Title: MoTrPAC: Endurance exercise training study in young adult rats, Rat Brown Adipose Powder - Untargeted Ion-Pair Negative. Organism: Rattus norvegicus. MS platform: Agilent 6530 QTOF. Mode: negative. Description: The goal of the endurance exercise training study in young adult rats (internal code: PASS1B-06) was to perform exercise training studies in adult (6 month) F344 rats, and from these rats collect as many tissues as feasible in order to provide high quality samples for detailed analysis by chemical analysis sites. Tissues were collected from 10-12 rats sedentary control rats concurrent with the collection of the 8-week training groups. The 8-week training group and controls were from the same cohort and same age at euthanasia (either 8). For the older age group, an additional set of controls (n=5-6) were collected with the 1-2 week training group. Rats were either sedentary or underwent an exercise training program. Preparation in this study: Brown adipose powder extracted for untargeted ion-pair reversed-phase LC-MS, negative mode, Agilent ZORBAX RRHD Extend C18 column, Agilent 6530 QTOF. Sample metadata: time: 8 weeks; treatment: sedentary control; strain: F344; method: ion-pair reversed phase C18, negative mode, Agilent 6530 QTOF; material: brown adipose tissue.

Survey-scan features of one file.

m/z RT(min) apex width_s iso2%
1108.992 14.23 3.3e3 17 -
494.269 14.23 3.1e3 5 -
1160.997 14.23 3.1e3 18 -
1163.001 14.23 3.1e3 27 -
553.279 14.23 3.1e3 5 -
1106.998 14.23 3.0e3 21 -
1113.002 14.23 3.0e3 25 -
1096.996 14.23 3.0e3 31 -
694.927 14.23 3.0e3 4 -
671.227 14.23 2.6e3 4 -
1120.996 14.23 2.5e3 23 -
1182.027 14.23 2.5e3 11 -
1051.002 14.23 2.5e3 12 -
964.987 14.23 2.3e3 22 -
1011.116 14.23 2.2e3 4 -
980.984 14.24 4.1e3 34 -
1116.999 14.24 4.0e3 19 -
1181.002 14.24 3.4e3 23 -
415.335 14.24 3.2e3 9 -
1139.000 14.24 3.0e3 21 -
1098.998 14.24 2.9e3 12 -
1104.998 14.24 2.9e3 21 -
1183.005 14.24 2.9e3 24 -
1092.997 14.24 2.9e3 25 -
1137.005 14.24 2.8e3 23 -
1173.002 14.24 2.8e3 28 -
1190.017 14.24 2.6e3 42 -
402.280 14.24 2.6e3 21 -
1142.012 14.24 2.6e3 32 -
1012.988 14.24 2.3e3 20 -
1026.021 14.24 2.3e3 11 -
974.987 14.24 2.3e3 25 -
1044.998 14.24 2.3e3 27 -
1061.005 14.24 2.2e3 12 -
954.998 14.24 2.2e3 27 -
1081.671 14.26 8.8e3 14 -
1037.983 14.26 5.2e3 12 -
1122.973 14.26 4.8e3 17 -
484.257 14.26 4.2e3 25 -
1080.995 14.26 3.6e3 16 -
1132.998 14.26 3.4e3 24 -
1157.001 14.26 3.4e3 23 -
1191.009 14.26 3.2e3 30 -
1032.006 14.26 3.1e3 34 -
1100.997 14.26 3.1e3 25 -
1054.008 14.26 3.1e3 36 -
1145.005 14.26 3.0e3 26 -
1135.001 14.26 3.0e3 27 -
1119.000 14.26 2.8e3 24 -
1000.995 14.26 2.8e3 30 -
1010.991 14.26 2.8e3 20 -
1046.994 14.26 2.7e3 27 92
1018.007 14.26 2.5e3 20 -
1000.003 14.26 2.5e3 28 -
1161.008 14.26 2.5e3 16 -
910.972 14.26 2.3e3 31 -
998.993 14.26 2.2e3 32 -
316.907 14.28 6.9e3 15 -
1131.005 14.28 3.6e3 21 -
1114.008 14.28 3.5e3 34 -
1177.009 14.28 3.2e3 18 104
1058.003 14.28 3.1e3 36 -
1064.994 14.28 3.1e3 26 -
1127.002 14.28 3.0e3 30 -
1088.995 14.28 3.0e3 22 -
1124.004 14.28 3.0e3 35 -
1082.012 14.28 2.9e3 20 -
1080.008 14.28 2.9e3 35 -
1070.997 14.28 2.9e3 27 -
1024.996 14.28 2.9e3 30 -
1072.998 14.28 2.9e3 25 88
977.999 14.28 2.7e3 17 -
1022.996 14.28 2.7e3 22 -
1082.993 14.28 2.6e3 27 -
468.263 14.28 2.6e3 14 -
975.995 14.28 2.5e3 34 -
1004.988 14.28 2.4e3 25 -
1032.993 14.28 2.4e3 34 -
1026.998 14.28 2.4e3 35 -
933.992 14.28 2.1e3 29 -
434.269 14.29 6.9e3 6 -
231.933 14.29 6.1e3 15 -
572.288 14.29 5.3e3 24 -
992.256 14.29 3.8e3 7 -
1185.002 14.29 3.4e3 28 -
1196.016 14.29 3.4e3 29 -
1174.013 14.29 3.3e3 18 93
1150.016 14.29 3.1e3 36 -
1078.008 14.29 3.1e3 33 -
1094.999 14.29 2.9e3 29 -
1110.009 14.29 2.8e3 35 -
1030.004 14.29 2.8e3 36 -
1151.001 14.29 2.7e3 25 -
295.215 14.29 2.6e3 8 -
371.275 14.29 2.5e3 5 -
1050.012 14.29 2.5e3 12 -
1020.993 14.29 2.4e3 25 -
1160.024 14.29 2.4e3 17 -
1143.002 14.31 3.5e3 24 -
1116.012 14.31 3.4e3 31 -
1188.017 14.31 2.8e3 39 -
1194.016 14.31 2.8e3 38 -
1042.003 14.31 2.7e3 28 -
1159.000 14.31 2.7e3 19 -
1036.997 14.31 2.4e3 23 -
973.995 14.31 2.1e3 33 -
952.999 14.33 4.7e3 20 -
456.289 14.33 4.4e3 5 -
266.201 14.33 4.3e3 4 -
1198.012 14.33 3.3e3 35 -
1192.015 14.33 3.1e3 37 -
1112.014 14.33 3.1e3 17 -
1084.009 14.33 2.9e3 35 -
1076.006 14.33 2.9e3 21 -
1136.012 14.33 2.9e3 40 -
1040.009 14.33 2.8e3 18 -
1086.998 14.33 2.8e3 26 -
1162.019 14.33 2.8e3 19 -
1034.003 14.33 2.7e3 37 -
1018.989 14.33 2.4e3 18 -
527.294 14.34 4.4e3 4 -
972.233 14.34 3.5e3 9 -
329.194 14.34 3.2e3 5 -
1092.013 14.34 3.1e3 23 -
1022.004 14.34 3.1e3 26 -
1102.004 14.34 3.0e3 34 -
1148.020 14.34 2.9e3 11 -
1028.002 14.34 2.8e3 32 -
1068.009 14.34 2.8e3 33 -
1100.011 14.34 2.7e3 39 -
1046.004 14.34 2.6e3 37 -
744.924 14.36 4.3e3 4 -
1187.001 14.36 3.3e3 27 -
1118.014 14.36 3.2e3 24 -
1186.013 14.36 3.2e3 30 -
1170.011 14.36 3.0e3 31 -
1168.013 14.36 2.9e3 38 -
1138.009 14.36 2.8e3 31 -
1096.002 14.36 2.7e3 24 -
1052.002 14.36 2.7e3 30 -
995.993 14.36 2.7e3 35 -
1044.001 14.36 2.5e3 33 -
1024.001 14.36 2.4e3 32 -
994.006 14.36 2.3e3 19 -
560.259 14.36 2.1e3 6 -
774.981 14.38 3.5e3 6 -
1193.008 14.38 3.4e3 25 -
1098.008 14.38 3.1e3 30 -
1086.009 14.38 2.8e3 26 -
998.003 14.38 2.8e3 34 -
1090.009 14.38 2.8e3 35 -
1025.997 14.38 2.8e3 23 -
1008.994 14.38 2.6e3 31 -
1064.006 14.38 2.5e3 25 -
1012.006 14.38 2.5e3 23 -
1036.005 14.38 2.5e3 33 -
991.999 14.38 2.2e3 29 -
976.004 14.38 2.2e3 8 -
959.999 14.38 2.2e3 34 -
435.086 14.39 5.0e3 4 -
605.033 14.39 4.6e3 7 -
520.060 14.39 3.9e3 4 -
1104.008 14.39 3.2e3 34 -
1134.008 14.39 3.1e3 29 -
1180.020 14.39 3.1e3 20 -
1184.017 14.39 3.0e3 39 -
1172.014 14.39 2.8e3 39 -
1189.006 14.39 2.7e3 32 -
859.967 14.39 2.7e3 5 -
690.008 14.39 2.6e3 7 -
585.270 14.39 2.4e3 4 -
981.989 14.39 2.3e3 23 -
961.993 14.39 2.2e3 26 -
913.989 14.39 2.1e3 30 -
1166.011 14.41 3.5e3 34 -
1108.010 14.41 3.1e3 39 -
1062.001 14.41 3.0e3 18 -
1160.010 14.41 2.9e3 34 -
1146.010 14.41 2.9e3 37 -
1148.006 14.41 2.8e3 21 -
382.204 14.41 2.8e3 4 -
1050.005 14.41 2.7e3 26 -
1082.001 14.41 2.7e3 22 -
1006.004 14.41 2.7e3 37 -
970.000 14.41 2.5e3 27 -
1014.008 14.41 2.4e3 38 -
130.940 14.43 1.1e4 42 -
1061.913 14.43 6.2e3 11 -
1146.885 14.43 5.1e3 11 -
440.142 14.43 3.7e3 7 -
892.966 14.43 3.2e3 6 -
1072.008 14.43 3.1e3 34 -
1003.999 14.43 2.9e3 21 -
1016.005 14.43 2.7e3 33 -
1112.005 14.43 2.5e3 14 -
965.999 14.43 2.4e3 34 -
1010.005 14.43 2.3e3 32 -
948.237 14.44 7.5e3 7 20
566.289 14.44 7.1e3 5 -
309.141 14.44 6.5e3 7 -
